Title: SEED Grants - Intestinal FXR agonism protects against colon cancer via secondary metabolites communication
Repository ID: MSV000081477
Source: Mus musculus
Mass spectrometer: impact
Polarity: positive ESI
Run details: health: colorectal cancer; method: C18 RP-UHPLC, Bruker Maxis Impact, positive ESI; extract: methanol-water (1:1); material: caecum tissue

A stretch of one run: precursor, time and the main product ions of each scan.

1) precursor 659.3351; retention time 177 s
172.070   61.96
181.062   17.88
199.072   19.75
200.138   31.01
226.081   100.00
228.132   25.02
240.134   28.74
244.091   41.99
245.185   35.74
269.085   18.86
283.102   49.46
285.156   22.77
286.114   24.98
301.113   42.29
335.096   94.48
352.124   81.15
353.112   28.98
369.153   31.74
370.138   24.35
379.134   32.01
380.120   49.02
397.145   94.53
398.134   70.36
415.157   67.63
448.184   39.21
465.208   23.47
466.190   26.81
483.217   23.28
494.187   20.47
500.248   34.94
510.230   76.61
511.218   47.92
512.220   18.48
528.242   61.52
529.236   17.92
659.336   40.28

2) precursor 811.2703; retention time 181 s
136.075   18.38
159.076   14.56
170.044   14.40
173.127   12.01
187.070   45.39
199.106   14.34
201.123   18.57
203.065   12.20
205.081   82.76
229.117   18.44
231.060   15.58
245.076   14.00
251.101   10.72
279.097   14.16
296.123   13.83
298.140   12.66
302.097   20.28
314.134   37.01
316.148   15.58
346.088   20.89
383.156   23.24
394.124   14.69
401.166   31.84
417.124   43.65
486.255   10.73
496.238   12.26
509.149   14.77
514.251   13.29
552.193   18.64
580.187   21.61
629.277   47.88
630.280   14.37
695.215   26.46
718.325   100.00
719.328   35.30
806.247   13.11

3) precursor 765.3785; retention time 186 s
118.088   27.66
120.079   25.56
175.107   27.66
189.084   14.58
199.075   11.60
201.124   16.63
217.082   41.53
218.088   13.70
232.129   19.10
233.164   65.77
243.143   16.71
256.093   15.83
261.156   50.93
271.141   17.46
274.102   30.32
283.104   12.78
289.151   13.44
330.182   15.58
331.120   34.59
348.190   16.75
354.179   12.39
364.149   8.94
370.133   16.19
388.139   9.55
418.192   31.86
441.209   10.64
450.191   9.30
459.219   20.24
460.219   10.25
462.253   10.64
487.216   13.09
505.227   33.64
516.243   10.91
620.303   11.13
747.365   10.69
765.375   100.00

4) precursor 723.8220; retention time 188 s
101.065   6.82
129.102   31.62
158.087   5.92
168.065   23.60
175.108   14.04
183.074   6.07
184.109   6.77
185.094   7.81
203.103   46.29
209.095   8.16
226.118   19.26
227.122   10.11
231.097   23.19
244.127   18.21
245.134   6.32
311.130   14.23
313.205   7.32
334.140   6.12
412.182   9.91
440.177   6.07
447.216   6.17
474.225   6.72
527.212   8.81
559.260   7.42
608.783   7.12
609.290   9.46
609.775   6.57
614.759   9.70
616.750   6.67
657.270   6.02
664.292   9.36
665.286   6.82
674.294   9.56
675.276   6.57
685.283   7.81
723.822   100.00

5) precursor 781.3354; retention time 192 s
86.098   6.28
120.078   6.42
129.100   13.98
144.065   8.88
159.074   4.98
175.105   8.29
189.087   18.87
191.104   7.86
199.069   6.76
212.059   4.24
215.139   4.70
217.083   19.52
218.086   7.95
226.120   9.70
231.094   4.13
277.118   4.78
302.172   7.95
311.092   4.24
311.131   13.92
328.114   17.71
346.121   10.04
368.106   5.18
473.712   4.86
483.133   9.28
527.206   10.50
528.208   9.33
529.227   5.97
559.752   4.95
608.777   6.54
623.759   4.78
628.266   4.84
674.307   7.04
728.819   5.12
772.333   8.91
772.840   6.68
781.334   100.00

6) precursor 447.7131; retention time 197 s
107.065   5.76
120.082   17.96
121.062   6.86
123.043   37.13
123.069   6.74
123.085   6.80
151.036   10.91
152.045   5.70
153.022   8.09
158.094   5.94
167.032   8.27
175.109   11.33
179.033   51.37
187.077   6.31
189.085   6.37
191.053   5.88
201.154   7.11
225.045   8.89
228.079   6.19
238.079   6.74
245.079   12.50
248.091   5.88
249.124   23.40
250.132   8.09
255.018   6.37
255.067   27.51
271.072   7.05
273.075   100.00
274.078   9.31
281.128   5.82
315.128   7.66
322.135   6.56
338.654   7.29
361.138   5.94
394.839   6.13
411.705   6.62

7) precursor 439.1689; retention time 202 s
123.079   3.20
176.959   3.75
184.993   3.39
199.095   4.04
217.083   2.65
233.141   3.13
239.114   3.23
250.811   3.13
252.908   3.49
271.055   2.55
271.112   2.97
277.974   2.65
301.964   2.59
314.922   2.68
331.206   2.59
349.220   4.39
359.248   2.97
403.195   12.38
404.203   4.33
406.193   2.81
421.215   2.55
439.170   100.00

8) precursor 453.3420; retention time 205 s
100.114   9.81
101.119   12.93
131.086   5.15
140.069   10.55
158.919   4.31
182.154   26.46
183.157   8.44
184.031   4.14
188.978   3.96
197.045   4.27
207.112   4.00
209.164   31.84
210.147   45.21
211.162   4.44
212.162   3.87
215.026   4.09
226.190   12.67
227.185   5.58
238.979   5.32
249.070   3.91
255.152   3.87
274.971   3.83
278.918   3.74
298.091   4.00
300.983   4.22
326.278   13.64
327.288   5.54
331.205   3.96
336.229   17.72
337.241   7.34
338.240   7.60
358.126   5.45
383.020   4.22
435.338   17.02
436.340   16.32
453.342   100.00

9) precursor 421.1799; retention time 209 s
233.075   100.00
234.079   10.57
251.084   5.98
355.168   4.60
383.164   13.54

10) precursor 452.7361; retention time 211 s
112.085   65.97
115.089   50.34
122.072   34.69
124.037   32.64
140.067   70.41
155.075   45.24
166.064   30.96
167.117   29.93
171.088   33.67
175.086   30.96
184.111   29.93
185.092   34.35
192.115   30.62
195.108   43.87
197.096   30.27
201.103   30.96
203.046   38.09
211.093   30.27
224.136   37.08
237.135   68.70
241.137   40.82
248.093   43.19
252.132   56.79
263.081   73.14
263.140   100.00
265.150   39.45
274.082   33.33
282.116   30.96
294.966   35.38
301.147   33.33
380.241   79.93
386.072   30.96
392.051   37.43
399.193   34.35
408.235   81.98
410.228   38.43

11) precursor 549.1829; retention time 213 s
86.099   1.94
102.057   3.28
129.099   1.87
133.965   1.94
146.067   1.94
168.859   2.28
202.108   1.87
225.117   1.72
244.185   2.04
245.070   2.55
268.116   2.21
279.012   2.30
298.098   1.77
306.760   2.00
309.664   1.83
311.095   1.70
328.855   2.38
331.179   3.17
337.112   2.02
368.247   1.72
376.188   1.96
381.084   2.36
383.172   1.75
385.190   2.32
387.186   1.85
415.223   1.96
429.703   1.91
451.285   1.91
508.265   1.83
513.199   8.00
514.206   2.36
515.204   5.73
516.218   2.94
516.313   2.28
530.809   2.45
549.185   100.00

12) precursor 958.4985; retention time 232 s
141.102   10.68
226.078   8.88
272.174   19.47
285.153   9.41
286.115   20.48
300.168   31.35
301.174   9.48
316.129   11.88
352.164   9.97
382.168   9.50
397.145   8.78
399.196   20.43
415.160   16.10
429.211   11.74
430.167   8.92
510.226   10.88
511.215   13.60
513.267   9.26
528.237   21.07
530.293   14.10
624.311   8.42
625.300   9.16
641.322   9.63
652.272   11.74
659.333   16.66
669.298   18.69
697.292   23.61
698.307   10.49
714.327   16.44
799.414   10.66
810.379   29.27
827.407   28.22
828.404   16.32
941.476   11.40
942.475   9.02
958.499   100.00

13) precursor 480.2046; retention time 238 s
107.049   4.49
135.080   92.68
136.083   8.01
173.096   21.12
175.057   4.32
177.092   6.62
191.105   5.28
207.082   8.06
209.116   100.00
210.119   13.28
223.076   9.22
251.126   10.21
277.092   5.11
283.097   4.50
480.203   9.99

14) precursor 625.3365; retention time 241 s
477.989   5.56
540.007   13.34
622.028   100.00
623.032   30.66

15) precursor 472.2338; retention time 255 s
182.098   8.13
183.101   100.00
184.106   11.87
197.117   20.68

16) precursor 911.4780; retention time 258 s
147.074   22.72
157.060   25.88
159.092   48.97
172.070   27.56
175.071   25.68
200.138   22.77
228.096   48.83
245.184   58.40
285.155   26.39
286.113   52.39
316.131   24.41
347.155   29.08
381.209   23.00
397.152   23.00
399.201   34.91
415.160   23.56
430.186   28.61
513.264   19.23
529.233   18.42
530.292   23.23
601.237   37.74
659.330   23.51
714.314   20.45
732.364   20.08
751.382   35.16
789.386   27.91
789.886   27.42
828.399   23.80
845.419   38.70
845.931   100.00
846.430   75.54
846.933   32.23
847.431   23.28
864.457   32.10
902.962   40.58
911.477   50.00

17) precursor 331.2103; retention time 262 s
105.033   31.23
107.088   5.18
118.088   6.96
128.019   5.66
129.069   6.49
131.085   4.77
139.004   4.93
140.156   7.07
149.060   100.00
167.081   5.45
171.079   4.71
179.138   4.82
187.001   5.13
197.033   5.97
202.096   4.40
217.190   4.35
219.093   5.24
237.079   13.42
241.053   6.81
253.047   4.71
254.067   4.56
255.084   9.53
255.126   5.61
259.108   8.12
271.061   6.65
273.100   18.33
274.098   4.93
274.958   5.03
275.101   4.40
289.067   7.97
291.111   34.30
295.086   6.45
296.195   4.56
313.191   5.76
329.198   13.31
331.212   47.09

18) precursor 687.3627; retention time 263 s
255.092   13.94
273.100   19.46
291.111   61.91
309.123   9.12
471.226   100.00
472.232   18.99
473.233   7.63
489.236   11.43
549.173   5.64

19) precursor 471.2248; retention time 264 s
130.040   4.36
183.101   40.23
197.115   8.72
217.070   5.18
218.078   4.43
235.084   7.56
255.089   29.57
273.102   33.13
291.111   100.00
292.110   6.98
309.117   10.72
471.231   4.70

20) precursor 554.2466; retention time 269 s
104.106   2.26
148.011   3.24
184.074   3.35
185.100   2.17
197.123   2.32
199.104   2.10
199.144   2.23
203.051   2.95
208.049   2.26
225.046   2.17
229.137   2.15
231.057   2.59
231.093   2.88
247.094   2.01
249.106   2.15
253.943   2.79
256.156   2.15
329.053   3.08
331.209   3.20
395.253   5.10
413.261   4.94
414.265   2.68
484.249   15.62
485.260   3.20
492.732   3.33
500.216   2.84
502.170   2.28
502.259   10.64
503.279   2.46
518.213   3.13
520.270   4.90
536.241   15.53
536.331   2.99
537.241   5.00
538.250   3.58
554.244   100.00

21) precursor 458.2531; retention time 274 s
183.102   19.54
197.117   100.00
198.121   14.95

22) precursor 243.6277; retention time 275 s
81.067   4.09
91.047   5.10
116.051   7.98
119.070   4.95
125.104   4.71
131.071   10.05
133.053   5.58
135.071   5.00
142.081   4.42
144.044   11.88
145.056   5.19
147.991   4.28
150.004   6.06
154.072   13.79
158.067   4.14
158.108   4.38
163.060   10.43
163.086   4.95
166.065   4.76
167.120   4.61
170.095   4.71
172.041   35.23
178.067   6.15
181.089   13.51
182.095   25.24
183.102   100.00
184.103   22.40
190.045   4.57
196.111   14.33
197.118   73.14
198.125   24.76
199.122   5.19
200.104   16.30
201.111   5.29
211.128   5.00

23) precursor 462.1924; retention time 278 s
135.080   37.30
136.083   6.23
173.095   8.44
191.106   100.00
192.108   4.74
197.119   7.92
198.125   4.87
207.135   4.13
221.079   4.17
323.159   4.74
462.197   11.80

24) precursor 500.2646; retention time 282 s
197.118   38.31
198.121   5.35
210.127   4.55
211.133   100.00
212.136   15.20
500.265   21.09

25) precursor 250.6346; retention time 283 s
106.070   6.62
117.074   5.70
137.057   5.30
140.044   8.06
142.069   4.49
147.067   6.22
153.047   4.49
153.086   4.72
156.079   4.49
165.065   11.11
183.092   5.30
196.076   4.66
196.109   10.88
197.117   100.00
198.120   31.37
199.067   9.33
202.093   5.18
209.120   13.65
210.121   5.53
211.130   8.29
212.139   5.35
215.104   5.53
221.126   7.89
233.126   5.30
248.129   4.55

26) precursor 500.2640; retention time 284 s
196.111   5.94
197.117   49.24
198.120   5.84
210.127   7.20
211.133   100.00
212.137   15.28
500.264   17.65

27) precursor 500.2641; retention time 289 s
196.110   4.25
197.117   18.55
210.127   6.33
211.133   100.00
212.136   14.76
500.264   6.81

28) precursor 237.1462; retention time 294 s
92.061   7.09
133.016   6.20
134.089   4.60
135.081   100.00
136.085   14.07
149.073   4.88
149.093   4.82
156.887   4.49
160.988   5.10
163.030   4.27
178.058   5.37
179.143   5.32
181.082   14.58
196.137   4.60
197.114   7.70
201.870   5.71
205.124   6.26
211.066   4.27

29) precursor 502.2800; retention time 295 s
196.110   10.14
197.117   100.00
198.119   18.90
210.127   4.39
211.133   82.57
212.137   10.73
487.256   4.83
502.281   60.60

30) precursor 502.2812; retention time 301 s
197.117   31.79
198.120   5.24
211.133   100.00
212.136   18.20
500.264   8.18
